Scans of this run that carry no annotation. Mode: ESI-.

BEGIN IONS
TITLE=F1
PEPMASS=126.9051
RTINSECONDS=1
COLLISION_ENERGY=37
126.9053 100
END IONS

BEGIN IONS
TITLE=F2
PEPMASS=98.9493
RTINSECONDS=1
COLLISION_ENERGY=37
82.9543 4
98.9492 100
END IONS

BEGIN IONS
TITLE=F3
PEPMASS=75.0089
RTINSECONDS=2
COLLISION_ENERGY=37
72.9934 6
75.0090 100
END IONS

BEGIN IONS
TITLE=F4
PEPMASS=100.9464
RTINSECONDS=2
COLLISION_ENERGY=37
84.9514 4
100.9463 100
END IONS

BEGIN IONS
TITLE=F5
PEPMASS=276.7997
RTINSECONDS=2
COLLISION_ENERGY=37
126.9054 100
276.8000 79
END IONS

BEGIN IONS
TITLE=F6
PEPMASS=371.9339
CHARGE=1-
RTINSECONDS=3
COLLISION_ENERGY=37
126.9055 100
END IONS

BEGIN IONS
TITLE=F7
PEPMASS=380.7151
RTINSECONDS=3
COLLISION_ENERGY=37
126.9053 100
380.7159 13
END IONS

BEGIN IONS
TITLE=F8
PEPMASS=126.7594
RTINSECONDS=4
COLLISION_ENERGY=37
126.9054 100
END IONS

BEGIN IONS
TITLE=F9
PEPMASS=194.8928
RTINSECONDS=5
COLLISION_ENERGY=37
126.9054 100
END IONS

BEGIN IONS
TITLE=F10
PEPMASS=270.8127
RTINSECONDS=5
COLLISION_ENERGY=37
126.9054 100
END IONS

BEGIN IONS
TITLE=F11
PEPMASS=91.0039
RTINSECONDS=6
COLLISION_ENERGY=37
51.8185 26
57.0031 25
58.7715 27
71.6515 44
71.6552 100
86.0214 26
END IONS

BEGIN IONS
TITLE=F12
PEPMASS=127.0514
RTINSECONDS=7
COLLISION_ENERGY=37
126.9054 100
END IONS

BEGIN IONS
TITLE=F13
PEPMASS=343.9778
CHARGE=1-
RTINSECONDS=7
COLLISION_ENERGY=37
79.6964 5
80.3273 6
98.9492 100
126.9054 6
138.7230 5
END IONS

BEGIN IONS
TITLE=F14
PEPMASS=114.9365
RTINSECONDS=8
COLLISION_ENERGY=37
53.7698 4
56.4386 4
65.6451 4
71.1850 18
96.6335 4
114.9365 100
END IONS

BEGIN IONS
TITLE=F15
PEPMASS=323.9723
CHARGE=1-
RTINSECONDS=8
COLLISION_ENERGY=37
71.0406 15
126.9054 100
251.9511 8
END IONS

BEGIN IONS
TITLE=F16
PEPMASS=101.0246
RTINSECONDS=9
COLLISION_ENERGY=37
84.9515 100
END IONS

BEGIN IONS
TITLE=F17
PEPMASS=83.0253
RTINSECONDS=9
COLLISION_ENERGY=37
59.3761 6
60.8108 5
71.9570 18
83.0253 100
END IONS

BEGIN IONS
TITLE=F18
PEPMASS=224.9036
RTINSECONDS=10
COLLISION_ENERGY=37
71.2213 10
126.9054 100
END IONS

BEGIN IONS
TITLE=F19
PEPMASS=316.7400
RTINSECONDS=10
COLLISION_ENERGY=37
126.9055 22
130.0240 3
183.1641 3
260.1235 4
316.7405 100
END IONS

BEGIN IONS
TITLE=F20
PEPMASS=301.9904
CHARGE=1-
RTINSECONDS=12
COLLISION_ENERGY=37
72.1125 11
126.9053 100
171.1773 6
220.5057 5
274.1136 6
291.4238 7
END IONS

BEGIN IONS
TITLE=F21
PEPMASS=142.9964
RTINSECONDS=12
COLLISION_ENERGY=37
74.0275 13
75.0088 100
79.0771 15
136.0381 15
END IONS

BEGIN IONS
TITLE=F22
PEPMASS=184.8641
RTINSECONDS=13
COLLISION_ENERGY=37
71.1057 8
126.9053 100
184.8639 43
END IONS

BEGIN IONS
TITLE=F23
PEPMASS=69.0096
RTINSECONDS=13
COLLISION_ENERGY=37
50.4176 91
52.2974 77
55.6667 75
62.2199 99
69.0097 100
END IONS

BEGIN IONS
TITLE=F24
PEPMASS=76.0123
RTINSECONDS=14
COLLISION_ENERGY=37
76.0123 100
END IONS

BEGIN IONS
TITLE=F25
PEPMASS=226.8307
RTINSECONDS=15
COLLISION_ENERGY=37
52.0488 5
89.0899 6
99.9261 74
177.1041 6
226.8315 100
END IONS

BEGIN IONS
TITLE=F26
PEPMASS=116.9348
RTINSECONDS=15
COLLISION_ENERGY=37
64.2525 9
67.2337 11
73.0298 47
73.3912 10
80.7202 10
91.5985 10
116.9350 100
END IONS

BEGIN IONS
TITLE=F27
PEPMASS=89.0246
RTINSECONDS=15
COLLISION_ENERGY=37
58.6973 40
63.5452 39
65.7156 41
67.4526 37
89.0249 100
END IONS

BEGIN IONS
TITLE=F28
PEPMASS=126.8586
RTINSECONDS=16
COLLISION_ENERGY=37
126.9052 100
127.0513 1
END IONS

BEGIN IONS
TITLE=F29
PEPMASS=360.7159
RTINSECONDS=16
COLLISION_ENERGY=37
126.9055 73
175.9245 9
263.9057 10
360.7158 100
END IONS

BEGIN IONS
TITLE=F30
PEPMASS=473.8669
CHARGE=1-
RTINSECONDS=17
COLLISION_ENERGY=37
71.9376 4
71.9411 9
126.9053 81
251.9512 5
276.7999 100
323.9330 5
END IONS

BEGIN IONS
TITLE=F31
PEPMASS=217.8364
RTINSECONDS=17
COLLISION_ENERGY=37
72.6972 7
72.7011 6
95.4226 5
105.8580 6
115.4622 5
126.9047 38
155.4532 5
187.3635 5
217.8370 100
END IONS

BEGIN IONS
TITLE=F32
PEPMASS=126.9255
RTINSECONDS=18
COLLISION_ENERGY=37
126.9053 100
END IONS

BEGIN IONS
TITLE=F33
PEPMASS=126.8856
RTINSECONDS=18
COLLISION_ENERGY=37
126.9055 100
127.0486 1
END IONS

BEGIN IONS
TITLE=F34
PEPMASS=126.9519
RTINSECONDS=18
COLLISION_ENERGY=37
126.9053 100
127.0492 1
END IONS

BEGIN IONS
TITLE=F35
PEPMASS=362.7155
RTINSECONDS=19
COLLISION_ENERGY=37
71.0888 46
104.9183 7
126.9055 59
223.0213 7
362.7164 100
END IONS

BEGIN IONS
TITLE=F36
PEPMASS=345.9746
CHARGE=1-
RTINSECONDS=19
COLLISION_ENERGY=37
84.9998 26
100.9463 100
177.1588 22
230.1802 26
END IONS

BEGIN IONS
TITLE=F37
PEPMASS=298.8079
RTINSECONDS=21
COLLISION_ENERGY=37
72.0021 100
82.8698 37
126.9059 40
156.0373 38
END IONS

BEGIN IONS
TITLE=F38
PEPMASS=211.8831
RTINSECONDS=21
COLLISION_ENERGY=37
55.5725 4
68.4648 5
69.3797 4
72.2194 5
74.6893 4
76.8246 5
96.3164 4
126.9055 100
187.1037 5
END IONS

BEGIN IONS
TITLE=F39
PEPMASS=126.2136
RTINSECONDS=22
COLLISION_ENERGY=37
63.2956 23
70.0345 19
72.3679 38
113.7564 23
126.2153 100
END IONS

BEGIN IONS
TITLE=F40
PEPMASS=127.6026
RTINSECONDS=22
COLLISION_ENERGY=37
50.7909 80
77.1903 100
91.7547 83
END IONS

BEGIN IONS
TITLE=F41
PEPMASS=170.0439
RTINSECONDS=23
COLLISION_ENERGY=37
53.5769 7
56.1934 7
59.7226 9
61.0597 8
62.1258 7
72.6015 10
72.6049 10
79.2147 8
102.0561 100
140.2669 8
141.1804 8
END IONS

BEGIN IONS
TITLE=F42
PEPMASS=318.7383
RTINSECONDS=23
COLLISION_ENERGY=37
58.9190 6
70.0150 6
269.9219 7
291.1719 6
318.7381 100
END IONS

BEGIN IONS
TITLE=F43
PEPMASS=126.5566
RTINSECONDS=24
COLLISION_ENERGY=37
126.9054 100
END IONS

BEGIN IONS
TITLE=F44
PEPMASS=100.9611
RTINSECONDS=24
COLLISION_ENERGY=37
84.9513 100
END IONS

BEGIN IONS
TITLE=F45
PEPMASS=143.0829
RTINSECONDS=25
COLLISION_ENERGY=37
59.0284 19
67.3750 22
70.4318 20
70.8091 19
71.8273 86
75.0088 100
81.4355 19
87.3178 17
104.3807 23
111.4501 20
END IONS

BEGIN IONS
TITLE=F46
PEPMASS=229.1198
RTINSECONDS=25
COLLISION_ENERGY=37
54.9457 84
55.6434 71
72.9911 100
136.5478 83
139.4499 79
END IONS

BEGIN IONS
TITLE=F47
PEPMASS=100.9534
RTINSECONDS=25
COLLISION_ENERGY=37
84.9513 100
END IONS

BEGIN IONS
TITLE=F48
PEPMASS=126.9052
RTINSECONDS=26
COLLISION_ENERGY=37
126.9054 100
END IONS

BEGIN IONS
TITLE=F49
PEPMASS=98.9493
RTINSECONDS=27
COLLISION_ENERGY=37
82.9544 5
98.9493 100
END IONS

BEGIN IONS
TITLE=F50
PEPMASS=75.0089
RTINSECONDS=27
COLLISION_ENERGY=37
72.9934 7
75.0089 100
END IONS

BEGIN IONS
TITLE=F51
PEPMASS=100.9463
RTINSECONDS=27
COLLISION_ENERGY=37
84.9514 4
100.9463 100
END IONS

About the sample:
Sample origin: Mus musculus
Acquired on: Thermo Q Exactive Plus Orbitrap
Study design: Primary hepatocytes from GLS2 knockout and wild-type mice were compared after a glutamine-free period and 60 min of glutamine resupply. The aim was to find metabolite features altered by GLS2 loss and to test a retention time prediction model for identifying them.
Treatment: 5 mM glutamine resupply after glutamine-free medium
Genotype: GLS2 knockout
Material: primary hepatocytes
Time: 60 min after glutamine
This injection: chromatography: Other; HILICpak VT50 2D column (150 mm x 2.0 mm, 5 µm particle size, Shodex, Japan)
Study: GLS2KO vs WT mouse hepatocytes
Accession: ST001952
